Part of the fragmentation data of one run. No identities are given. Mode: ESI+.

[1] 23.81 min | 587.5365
302.196, int 13
304.253, int 17
305.349, int 21
306.272, int 28
341.361, int 18
342.338, int 37
384.339, int 12
395.342, int 16
396.322, int 74
446.041, int 14
446.763, int 29
447.392, int 29
499.404, int 22
527.411, int 23
545.302, int 35
551.719, int 15
569.451, int 100
570.492, int 58

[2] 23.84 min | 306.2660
94.882, int 2
120.118, int 2
155.010, int 2
201.774, int 2
278.912, int 3
281.342, int 3
306.266, int 100

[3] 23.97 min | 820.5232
399.280, int 8
400.237, int 5
510.222, int 5
653.710, int 5
679.594, int 11
697.602, int 6
722.422, int 21
732.682, int 5
733.526, int 18
760.423, int 14
761.386, int 38
777.410, int 13
784.428, int 7
788.493, int 14
802.503, int 100
803.478, int 27
804.621, int 6
810.431, int 6

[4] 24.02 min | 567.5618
185.233, int 9
227.137, int 14
282.246, int 22
283.290, int 54
284.339, int 100
285.263, int 50
286.173, int 39
341.372, int 11
405.049, int 9
423.349, int 12
426.296, int 53
477.475, int 16
478.324, int 16
495.482, int 79
509.524, int 26
549.523, int 66
550.717, int 16
551.359, int 9

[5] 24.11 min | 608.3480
184.044, int 14
193.031, int 3
246.129, int 13
343.049, int 8
463.314, int 2
467.376, int 100
506.443, int 7
552.498, int 18
567.777, int 8
570.451, int 2
572.425, int 6
590.544, int 17

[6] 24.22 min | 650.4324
230.027, int 28
341.318, int 42
354.260, int 33
366.163, int 31
369.215, int 36
395.282, int 34
477.370, int 40
491.421, int 29
505.428, int 54
510.411, int 46
514.145, int 34
524.396, int 55
553.469, int 28
591.147, int 100
594.809, int 32
615.334, int 28
619.387, int 28
632.449, int 88

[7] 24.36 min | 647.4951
184.012, int 36
194.056, int 54
313.177, int 43
318.273, int 98
341.388, int 70
350.194, int 20
362.436, int 26
365.146, int 46
366.335, int 36
423.286, int 23
490.320, int 68
491.598, int 32
505.421, int 28
521.274, int 54
531.247, int 29
588.932, int 50
620.385, int 29
629.579, int 100

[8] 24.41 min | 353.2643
88.084, int 23
115.045, int 8
137.152, int 4
151.118, int 17
159.104, int 11
182.934, int 8
193.189, int 9
224.220, int 7
237.999, int 2
241.036, int 18
255.076, int 6
265.094, int 3
283.306, int 23
293.160, int 10
297.281, int 10
318.223, int 17
335.334, int 100
336.379, int 25

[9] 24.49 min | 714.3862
181.026, int 5
184.073, int 7
189.031, int 1
227.046, int 1
245.093, int 4
283.109, int 7
313.119, int 21
339.171, int 2
353.187, int 2
369.182, int 58
383.197, int 2
501.143, int 2
557.205, int 44
613.268, int 100
669.330, int 64

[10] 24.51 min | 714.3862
184.106, int 6
345.322, int 3
427.496, int 4
444.894, int 2
451.483, int 2
572.437, int 4
594.416, int 4
602.291, int 3
613.470, int 18
639.408, int 2
654.524, int 10
657.407, int 3
669.279, int 100
670.517, int 20
671.331, int 2
695.553, int 20
696.493, int 8
697.892, int 2

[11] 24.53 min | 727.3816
183.955, int 100
261.118, int 4
288.242, int 4
386.146, int 4
535.217, int 5
537.323, int 4
585.409, int 4
606.728, int 4
607.797, int 4
628.525, int 38
629.477, int 13
644.543, int 4
646.460, int 6
667.848, int 4
681.720, int 5
683.817, int 9
708.593, int 15
710.542, int 6

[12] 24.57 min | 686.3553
405.193, int 31
418.241, int 25
449.130, int 39
496.255, int 100
523.117, int 29
534.267, int 39
536.528, int 37
580.819, int 35
597.953, int 30
611.730, int 37
627.421, int 47
630.769, int 45
637.383, int 30
639.668, int 31
643.357, int 29
644.387, int 96
667.558, int 88
668.527, int 68

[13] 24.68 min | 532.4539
262.902, int 1
264.104, int 10
294.273, int 9
334.206, int 9
353.125, int 3
386.873, int 12
388.141, int 3
415.409, int 13
469.484, int 8
471.401, int 14
473.386, int 100
474.554, int 15
486.583, int 9
487.332, int 28
488.555, int 19
514.373, int 3
516.849, int 14

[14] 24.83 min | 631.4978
94.026, int 3
180.099, int 3
194.115, int 18
206.115, int 49
208.130, int 5
220.130, int 40
236.125, int 14
250.141, int 16
263.143, int 3
318.240, int 13
320.255, int 8
334.234, int 15
336.251, int 4
350.228, int 4
363.259, int 3
490.356, int 3
503.379, int 4
631.500, int 100

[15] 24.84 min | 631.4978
194.067, int 3
206.068, int 6
220.038, int 13
318.182, int 27
319.246, int 4
320.205, int 23
334.171, int 40
335.236, int 3
336.269, int 4
363.193, int 8
460.379, int 2
489.354, int 7
490.335, int 4
503.452, int 5
517.463, int 4
588.433, int 4
613.393, int 5
631.507, int 100

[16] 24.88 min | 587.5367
368.071, int 14
392.422, int 68
399.431, int 19
403.384, int 12
447.376, int 43
485.345, int 16
489.348, int 78
499.333, int 19
504.262, int 20
513.427, int 25
527.522, int 12
529.315, int 12
530.027, int 12
531.328, int 75
533.585, int 12
545.407, int 53
569.473, int 100
570.478, int 44

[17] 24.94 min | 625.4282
117.090, int 28
129.058, int 26
129.877, int 24
152.009, int 29
193.973, int 28
200.808, int 29
217.058, int 26
219.173, int 93
284.217, int 30
312.782, int 28
330.203, int 49
362.121, int 28
481.427, int 31
484.412, int 62
527.384, int 78
578.471, int 100

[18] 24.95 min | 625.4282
185.005, int 7
191.206, int 10
275.009, int 10
278.178, int 8
284.045, int 9
339.300, int 12
393.279, int 6
397.446, int 7
406.195, int 8
407.308, int 4
420.217, int 6
437.191, int 4
483.417, int 4
540.428, int 7
570.770, int 8
607.539, int 10
608.591, int 11
625.437, int 100

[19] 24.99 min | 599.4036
145.072, int 2
163.112, int 4
173.169, int 2
174.788, int 2
186.872, int 2
210.183, int 3
219.174, int 92
220.177, int 100
221.180, int 36
283.033, int 2
313.274, int 3
344.200, int 6
445.262, int 2
542.686, int 2

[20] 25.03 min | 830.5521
183.942, int 23
313.275, int 2
478.381, int 1
496.343, int 2
611.535, int 1
629.421, int 4
644.442, int 4
672.406, int 15
673.430, int 3
689.696, int 3
743.497, int 1
771.503, int 1
776.573, int 1
794.544, int 37
812.567, int 100
813.554, int 3

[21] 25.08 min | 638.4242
165.031, int 4
184.073, int 3
194.021, int 11
218.115, int 4
298.083, int 6
337.023, int 6
353.186, int 11
354.191, int 15
372.120, int 8
393.085, int 9
394.089, int 10
398.138, int 4
470.117, int 3
525.178, int 16
526.181, int 35
558.424, int 3
581.237, int 11
582.241, int 100

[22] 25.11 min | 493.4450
181.216, int 7
207.067, int 5
220.204, int 4
293.163, int 3
341.387, int 9
375.381, int 10
377.439, int 14
378.054, int 5
391.273, int 5
407.123, int 5
408.030, int 7
421.419, int 100
439.343, int 5
448.203, int 11
457.386, int 6
474.464, int 5
475.277, int 11

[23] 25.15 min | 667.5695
247.182, int 10
313.298, int 13
410.076, int 9
421.185, int 7
479.407, int 8
541.506, int 8
543.424, int 8
567.152, int 9
569.635, int 22
582.094, int 18
591.503, int 19
609.770, int 13
611.428, int 48
623.240, int 12
624.424, int 44
631.323, int 13
649.356, int 100
650.261, int 22

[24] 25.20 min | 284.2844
139.128, int 2
150.054, int 2
151.033, int 2
157.066, int 2
171.210, int 2
179.117, int 2
185.227, int 2
186.156, int 2
199.188, int 2
214.204, int 3
227.240, int 2
230.187, int 3
247.166, int 8
248.198, int 17
249.186, int 52
266.196, int 34
267.193, int 100
284.288, int 2

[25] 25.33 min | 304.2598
107.032, int 1
109.106, int 1
131.160, int 1
135.097, int 2
137.175, int 2
149.163, int 4
156.913, int 1
185.152, int 3
188.100, int 3
195.071, int 2
201.086, int 2
219.167, int 1
259.178, int 6
268.193, int 1
276.152, int 3
286.344, int 12
287.359, int 8
304.255, int 100

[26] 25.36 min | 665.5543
341.320, int 3
369.193, int 5
393.168, int 4
436.237, int 3
469.298, int 6
477.232, int 3
525.171, int 8
526.320, int 3
539.280, int 9
541.481, int 6
595.355, int 60
597.586, int 4
607.389, int 10
609.273, int 100
621.502, int 3
622.639, int 3
647.337, int 24
648.418, int 11

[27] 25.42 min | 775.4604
184.080, int 12
557.656, int 8
590.547, int 9
595.738, int 10
652.506, int 22
657.361, int 16
664.546, int 10
677.608, int 38
685.717, int 11
690.434, int 17
698.362, int 10
702.550, int 9
719.539, int 11
732.498, int 16
743.527, int 8
753.254, int 11
757.443, int 100
758.591, int 17

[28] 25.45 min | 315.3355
157.093, int 7
187.132, int 11
188.889, int 6
191.065, int 4
195.241, int 5
201.067, int 5
203.142, int 5
229.145, int 3
230.016, int 3
241.172, int 10
245.193, int 3
255.251, int 15
259.225, int 18
261.252, int 3
273.257, int 7
274.192, int 5
279.069, int 3
297.301, int 100

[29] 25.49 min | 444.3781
123.019, int 6
177.055, int 19
226.207, int 6
282.261, int 6
304.258, int 5
311.296, int 9
326.784, int 7
363.368, int 5
369.288, int 5
381.320, int 47
382.651, int 5
386.319, int 8
398.360, int 6
399.274, int 100
426.426, int 43
427.416, int 37
428.353, int 13
429.323, int 19

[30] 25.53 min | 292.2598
123.063, int 10
151.149, int 7
166.113, int 6
170.075, int 22
177.104, int 7
179.092, int 10
184.163, int 7
194.157, int 7
195.916, int 6
222.124, int 11
229.168, int 7
236.206, int 6
239.145, int 28
247.282, int 8
257.125, int 16
264.209, int 8
274.289, int 50
275.143, int 100

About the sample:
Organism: Mus musculus
Mass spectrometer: LTQ Orbitrap Velos
Sample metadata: strain: C57BL/6J; treatment: wild-type West Nile virus; extract: MPLEx chloroform/methanol, lipid phase; time: 6 days; method: LC-MS/MS lipidomics, positive mode, C18 150 mm; material: brain cortex
Study: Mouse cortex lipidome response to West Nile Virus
